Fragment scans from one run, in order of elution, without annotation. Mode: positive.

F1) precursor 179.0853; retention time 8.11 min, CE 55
ProductMz  rel_int
177.0697  3
179.0852  100

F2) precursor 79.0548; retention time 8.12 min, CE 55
ProductMz  rel_int
51.0238  4
53.0395  35
55.0187  2
61.0114  4
63.9985  12
77.0392  5
79.0548  100

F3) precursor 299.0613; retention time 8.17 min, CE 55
ProductMz  rel_int
73.0475  30
91.0578  100
93.0544  12
178.0787  7
179.0840  8
225.0420  10
226.0431  8
266.9983  40
267.9990  50
268.9973  44
283.0294  39
284.0310  35
285.0281  44
299.0621  23

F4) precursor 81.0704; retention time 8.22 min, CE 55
ProductMz  rel_int
53.0031  3
53.0395  16
66.0472  4
79.0548  70
81.0704  100

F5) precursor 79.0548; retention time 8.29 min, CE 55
ProductMz  rel_int
51.0238  5
53.0395  36
55.0187  2
61.0114  5
63.9985  15
77.0393  4
79.0548  100

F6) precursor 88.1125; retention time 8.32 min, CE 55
ProductMz  rel_int
61.0292  100
72.0452  5
88.1125  17

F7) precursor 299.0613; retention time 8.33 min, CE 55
ProductMz  rel_int
69.0706  10
73.0475  35
91.0579  100
92.0614  10
93.0547  14
226.0432  17
227.0410  10
266.9985  61
267.9988  72
268.9956  74
283.0302  38
284.0305  46
285.0280  49
299.0617  33

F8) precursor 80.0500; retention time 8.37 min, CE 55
ProductMz  rel_int
51.0238  1
53.0031  1
53.0395  13
54.0427  1
61.0114  1
63.9985  3
65.0393  1
66.0472  1
77.0392  1
80.0501  100

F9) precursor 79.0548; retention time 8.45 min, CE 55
ProductMz  rel_int
51.0238  5
53.0394  36
55.0186  2
61.0115  5
63.9985  16
77.0392  5
79.0548  100

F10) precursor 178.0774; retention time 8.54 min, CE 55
ProductMz  rel_int
176.0616  1
178.0775  100

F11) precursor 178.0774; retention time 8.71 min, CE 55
ProductMz  rel_int
176.0616  1
178.0775  100

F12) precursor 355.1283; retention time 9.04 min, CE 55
ProductMz  rel_int
73.0475  4
91.0579  17
178.0775  45
179.0853  100
180.0888  9
268.9781  4

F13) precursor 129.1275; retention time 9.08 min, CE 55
ProductMz  rel_int
88.1125  100

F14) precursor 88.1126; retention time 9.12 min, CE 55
ProductMz  rel_int
61.0292  100
69.0706  5
72.0451  6
88.1126  22

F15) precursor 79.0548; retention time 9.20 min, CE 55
ProductMz  rel_int
51.0238  4
53.0395  35
61.0115  4
63.9985  16
77.0392  5
79.0548  100

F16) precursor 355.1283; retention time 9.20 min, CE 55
ProductMz  rel_int
73.0475  5
91.0578  17
178.0775  48
179.0853  100
180.0890  8
268.9777  5

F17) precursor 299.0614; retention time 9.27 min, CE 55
ProductMz  rel_int
61.0529  7
73.0475  30
91.0578  100
92.0570  7
93.0549  12
225.0435  7
227.0406  11
266.9984  28
267.9991  34
268.9968  57
283.0303  36
284.0305  31
285.0274  33
299.0619  15

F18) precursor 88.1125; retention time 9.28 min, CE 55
ProductMz  rel_int
61.0292  100
72.0451  6
88.1125  21

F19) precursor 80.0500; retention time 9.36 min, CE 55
ProductMz  rel_int
51.0238  1
53.0031  1
53.0394  10
54.0427  1
61.0115  1
63.9985  2
65.0392  1
66.0471  1
77.0392  1
80.0500  100

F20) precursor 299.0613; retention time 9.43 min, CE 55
ProductMz  rel_int
66.8936  6
73.0476  32
91.0579  100
92.0567  6
92.0617  8
93.0545  9
225.0423  10
266.9979  38
267.9998  42
268.9967  60
283.0296  40
284.0306  34
285.0283  38
299.0624  28

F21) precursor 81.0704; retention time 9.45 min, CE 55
ProductMz  rel_int
53.0395  17
65.0393  3
79.0548  74
81.0704  100

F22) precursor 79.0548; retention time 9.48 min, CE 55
ProductMz  rel_int
51.0238  3
53.0394  36
61.0114  6
62.0193  1
63.9985  16
77.0392  4
79.0548  100

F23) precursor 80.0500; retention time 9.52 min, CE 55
ProductMz  rel_int
51.0238  1
53.0030  1
53.0394  12
61.0114  1
63.9985  2
65.0393  1
66.0472  1
77.0393  1
80.0501  100

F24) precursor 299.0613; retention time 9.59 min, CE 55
ProductMz  rel_int
73.0474  46
91.0579  100
93.0544  11
225.0437  9
226.0430  9
227.0211  8
227.0410  7
266.9987  37
267.9996  30
268.9970  61
283.0304  27
284.0308  37
285.0274  43
299.0622  14

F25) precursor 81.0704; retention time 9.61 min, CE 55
ProductMz  rel_int
53.0031  4
53.0395  17
54.0347  3
65.0393  3
79.0548  67
81.0704  100

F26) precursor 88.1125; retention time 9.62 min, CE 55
ProductMz  rel_int
61.0292  100
72.0450  6
88.1125  19

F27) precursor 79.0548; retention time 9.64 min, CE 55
ProductMz  rel_int
51.0238  4
53.0031  1
53.0394  34
61.0113  4
63.9985  14
77.0392  4
79.0548  100

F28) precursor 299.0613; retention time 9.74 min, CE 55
ProductMz  rel_int
73.0474  30
91.0578  100
93.0548  8
226.0458  7
227.0210  6
266.9985  38
267.9996  46
268.9968  54
270.0010  6
283.0302  29
284.0299  46
284.9578  5
285.0281  41
299.0627  8

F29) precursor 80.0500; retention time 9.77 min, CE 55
ProductMz  rel_int
51.0237  1
53.0031  1
53.0394  11
54.0429  1
61.0114  1
63.9985  2
65.0393  1
66.0471  1
77.0394  1
80.0501  100

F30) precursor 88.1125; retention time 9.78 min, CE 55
ProductMz  rel_int
61.0292  100
72.0451  6
88.1125  23

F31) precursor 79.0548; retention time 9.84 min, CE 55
ProductMz  rel_int
51.0238  4
53.0394  35
55.0189  2
61.0114  5
63.9985  17
77.0393  4
79.0548  100

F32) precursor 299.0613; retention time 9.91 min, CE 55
ProductMz  rel_int
57.0708  7
73.0476  33
91.0578  100
92.0570  8
225.0419  11
226.0407  8
227.0220  8
266.9972  43
267.9992  43
268.9987  46
283.0306  42
284.0315  29
285.0289  44
299.0615  23

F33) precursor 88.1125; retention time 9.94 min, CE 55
ProductMz  rel_int
61.0292  100
72.0450  6
88.1125  25

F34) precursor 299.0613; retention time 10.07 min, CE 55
ProductMz  rel_int
57.0706  9
73.0473  27
91.0578  100
93.0545  11
225.0437  10
266.9978  28
267.9989  32
268.9970  51
283.0306  30
284.0297  24
285.0268  43
299.0610  12

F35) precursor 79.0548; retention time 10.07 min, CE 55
ProductMz  rel_int
51.0238  4
53.0394  37
61.0114  7
63.9985  17
77.0392  4
79.0548  100

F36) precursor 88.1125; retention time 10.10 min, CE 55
ProductMz  rel_int
61.0292  100
69.0706  5
72.0451  7
88.1125  30

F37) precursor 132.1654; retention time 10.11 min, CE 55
ProductMz  rel_int
88.1125  58
89.1158  100
90.1188  5
105.0701  5
132.1658  10

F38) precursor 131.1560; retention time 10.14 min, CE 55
ProductMz  rel_int
88.1125  100
89.1156  12

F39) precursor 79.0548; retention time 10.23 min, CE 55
ProductMz  rel_int
51.0238  5
53.0394  33
55.0187  1
61.0114  5
63.9985  18
77.0392  4
79.0548  100

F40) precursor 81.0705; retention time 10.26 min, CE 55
ProductMz  rel_int
53.0031  4
53.0395  16
65.0393  4
66.0471  3
79.0549  69
81.0704  100

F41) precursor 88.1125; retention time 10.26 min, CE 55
ProductMz  rel_int
61.0292  100
69.0706  4
72.0450  8
88.1125  35

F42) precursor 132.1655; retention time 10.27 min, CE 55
ProductMz  rel_int
88.1126  60
89.1158  100
90.1193  5
105.0702  4
132.1659  11

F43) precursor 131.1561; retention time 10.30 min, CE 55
ProductMz  rel_int
88.1126  100
89.1157  10

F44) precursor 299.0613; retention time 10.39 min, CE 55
ProductMz  rel_int
73.0475  24
91.0578  100
93.0368  6
225.0435  9
227.0399  10
228.0228  6
248.0150  7
266.9981  37
268.0007  44
268.9964  57
283.0304  27
284.0301  48
285.0272  27
299.0600  9

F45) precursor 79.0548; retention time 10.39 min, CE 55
ProductMz  rel_int
51.0238  4
53.0394  38
61.0115  7
62.0192  2
63.9985  23
77.0392  4
79.0548  100

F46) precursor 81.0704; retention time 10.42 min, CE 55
ProductMz  rel_int
53.0395  17
65.0394  3
66.0471  3
79.0548  70
81.0704  100

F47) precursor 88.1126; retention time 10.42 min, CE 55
ProductMz  rel_int
61.0292  100
70.0659  4
72.0452  6
88.1126  34

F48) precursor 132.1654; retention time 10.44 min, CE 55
ProductMz  rel_int
88.1125  60
89.1158  100
90.1190  5
132.1660  11

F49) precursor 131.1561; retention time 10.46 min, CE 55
ProductMz  rel_int
86.0968  5
88.1125  100
89.1156  13

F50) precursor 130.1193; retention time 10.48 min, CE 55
ProductMz  rel_int
88.1125  100
89.1159  4

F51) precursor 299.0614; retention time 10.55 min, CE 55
ProductMz  rel_int
57.0707  6
61.0112  5
73.0475  22
91.0578  100
188.1022  5
226.0415  8
227.0407  6
266.9986  11
267.9986  35
268.9974  48
283.0301  11
284.0316  35
285.0281  39
299.0619  10

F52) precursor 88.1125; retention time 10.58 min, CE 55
ProductMz  rel_int
61.0292  100
69.0706  5
72.0451  8
88.1125  37

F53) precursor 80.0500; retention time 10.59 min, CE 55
ProductMz  rel_int
51.0238  1
53.0030  1
53.0394  8
61.0114  1
63.9985  2
80.0501  100

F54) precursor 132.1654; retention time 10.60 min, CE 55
ProductMz  rel_int
88.1126  57
89.1158  100
90.1193  5
132.1659  11

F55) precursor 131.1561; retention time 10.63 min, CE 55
ProductMz  rel_int
88.1125  100
89.1157  4

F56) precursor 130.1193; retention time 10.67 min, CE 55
ProductMz  rel_int
88.1125  100
89.1159  6

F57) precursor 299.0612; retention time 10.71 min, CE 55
ProductMz  rel_int
73.0475  24
91.0579  100
91.9865  8
93.0550  12
225.0411  10
226.0440  9
227.0205  9
266.9986  29
267.9988  60
268.9971  69
283.0296  40
284.0311  36
285.0268  54
299.0610  10

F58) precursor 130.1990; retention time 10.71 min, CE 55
ProductMz  rel_int
88.1125  100
89.1158  5

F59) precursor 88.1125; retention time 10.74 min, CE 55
ProductMz  rel_int
61.0292  100
72.0450  9
88.1126  47

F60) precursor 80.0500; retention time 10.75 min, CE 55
ProductMz  rel_int
53.0030  1
53.0394  7
61.0113  1
63.9985  2
80.0500  100

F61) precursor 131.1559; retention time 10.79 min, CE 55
ProductMz  rel_int
88.1125  100
89.1155  12

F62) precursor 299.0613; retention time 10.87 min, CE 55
ProductMz  rel_int
57.0709  8
73.0475  12
91.0579  100
92.0569  9
197.2090  8
225.0424  10
226.0410  10
266.9988  38
267.9991  57
268.9968  48
283.0298  26
284.0302  35
285.0277  51
299.0615  14

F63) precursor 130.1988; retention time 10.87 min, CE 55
ProductMz  rel_int
86.0970  4
88.1125  100

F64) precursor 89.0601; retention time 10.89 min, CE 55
ProductMz  rel_int
61.0292  100
72.0451  10
87.0044  5
89.0601  4

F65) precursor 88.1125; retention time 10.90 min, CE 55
ProductMz  rel_int
61.0292  100
72.0451  9
88.1125  50

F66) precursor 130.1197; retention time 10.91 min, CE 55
ProductMz  rel_int
88.1125  100

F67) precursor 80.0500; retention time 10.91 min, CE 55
ProductMz  rel_int
51.0237  1
53.0031  1
53.0394  8
61.0114  1
63.9985  2
65.0393  1
77.0392  1
80.0500  100

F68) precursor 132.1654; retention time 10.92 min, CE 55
ProductMz  rel_int
88.1126  58
89.1158  100
90.1192  5
132.1659  11

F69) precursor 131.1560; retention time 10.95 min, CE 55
ProductMz  rel_int
88.1125  100
89.1160  14

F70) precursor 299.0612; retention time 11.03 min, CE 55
ProductMz  rel_int
73.0474  25
91.0578  100
92.0571  6
93.0545  12
225.0424  7
226.0415  10
266.9995  13
267.9988  54
268.9966  58
269.9963  10
283.0302  32
284.0295  48
285.0286  49
299.0614  9

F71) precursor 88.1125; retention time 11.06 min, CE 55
ProductMz  rel_int
61.0292  100
70.0658  4
72.0450  10
88.1125  64

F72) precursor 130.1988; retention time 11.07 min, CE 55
ProductMz  rel_int
88.1125  100

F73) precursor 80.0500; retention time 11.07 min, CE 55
ProductMz  rel_int
53.0030  1
53.0394  7
61.0114  1
63.9985  2
80.0500  100

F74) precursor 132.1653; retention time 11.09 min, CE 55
ProductMz  rel_int
88.1125  61
89.1158  100
90.1190  5
132.1659  11

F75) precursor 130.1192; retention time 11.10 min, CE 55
ProductMz  rel_int
88.1125  100
89.1157  5

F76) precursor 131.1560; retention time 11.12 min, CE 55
ProductMz  rel_int
88.1125  100
89.1160  13

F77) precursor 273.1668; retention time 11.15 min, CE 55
ProductMz  rel_int
129.0696  10
157.1009  30
175.1111  8
185.0960  15
197.1319  16
212.1555  33
225.1270  55
227.1787  12
240.1501  58
255.1736  100
256.1777  12

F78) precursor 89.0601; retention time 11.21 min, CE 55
ProductMz  rel_int
61.0292  100
72.0450  8
89.0603  4

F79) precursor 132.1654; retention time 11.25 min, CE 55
ProductMz  rel_int
88.1125  59
89.1158  100
90.1189  6
132.1658  12

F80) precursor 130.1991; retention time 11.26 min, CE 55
ProductMz  rel_int
88.1125  100

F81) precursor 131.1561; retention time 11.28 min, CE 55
ProductMz  rel_int
88.1125  100
89.1158  12

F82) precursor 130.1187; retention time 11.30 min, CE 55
ProductMz  rel_int
88.1125  100

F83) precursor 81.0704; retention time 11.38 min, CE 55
ProductMz  rel_int
53.0031  5
53.0395  19
65.0394  3
79.0548  65
81.0704  100

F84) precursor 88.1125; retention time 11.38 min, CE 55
ProductMz  rel_int
61.0292  100
70.0659  6
72.0451  12
88.1125  87

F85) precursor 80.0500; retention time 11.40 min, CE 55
ProductMz  rel_int
53.0030  1
53.0394  6
63.9985  2
80.0500  100

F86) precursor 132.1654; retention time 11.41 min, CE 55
ProductMz  rel_int
88.1125  59
89.1158  100
90.1190  5
132.1660  10

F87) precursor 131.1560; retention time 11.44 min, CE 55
ProductMz  rel_int
88.1125  100
89.1158  11

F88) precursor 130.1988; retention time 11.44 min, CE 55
ProductMz  rel_int
86.0970  4
88.1125  100
89.1159  5

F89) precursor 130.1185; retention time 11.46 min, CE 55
ProductMz  rel_int
88.1125  100

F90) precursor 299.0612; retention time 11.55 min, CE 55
ProductMz  rel_int
73.0476  10
91.0579  100
92.0572  18
114.0738  19
225.0428  17
226.0420  11
227.0408  9
266.9987  27
267.9992  50
268.9972  55
283.0301  31
284.0307  41
285.0267  47
299.0615  18

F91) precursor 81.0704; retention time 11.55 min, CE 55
ProductMz  rel_int
53.0030  5
53.0394  19
65.0393  3
79.0548  64
81.0704  100

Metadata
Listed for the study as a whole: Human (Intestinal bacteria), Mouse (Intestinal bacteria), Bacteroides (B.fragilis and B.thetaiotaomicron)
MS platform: Thermo Q-Exactive HF
Preparation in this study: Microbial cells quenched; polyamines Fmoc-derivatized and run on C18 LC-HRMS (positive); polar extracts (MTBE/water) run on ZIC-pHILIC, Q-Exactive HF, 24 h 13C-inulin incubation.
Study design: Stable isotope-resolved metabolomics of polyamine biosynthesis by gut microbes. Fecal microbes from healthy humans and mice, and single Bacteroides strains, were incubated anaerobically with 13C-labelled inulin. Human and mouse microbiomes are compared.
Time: 24 h
Material: culture medium supernatant
Method: Fmoc-derivatization-LC-HRMS
Treatment: 13C-labelled inulin tracer
Study: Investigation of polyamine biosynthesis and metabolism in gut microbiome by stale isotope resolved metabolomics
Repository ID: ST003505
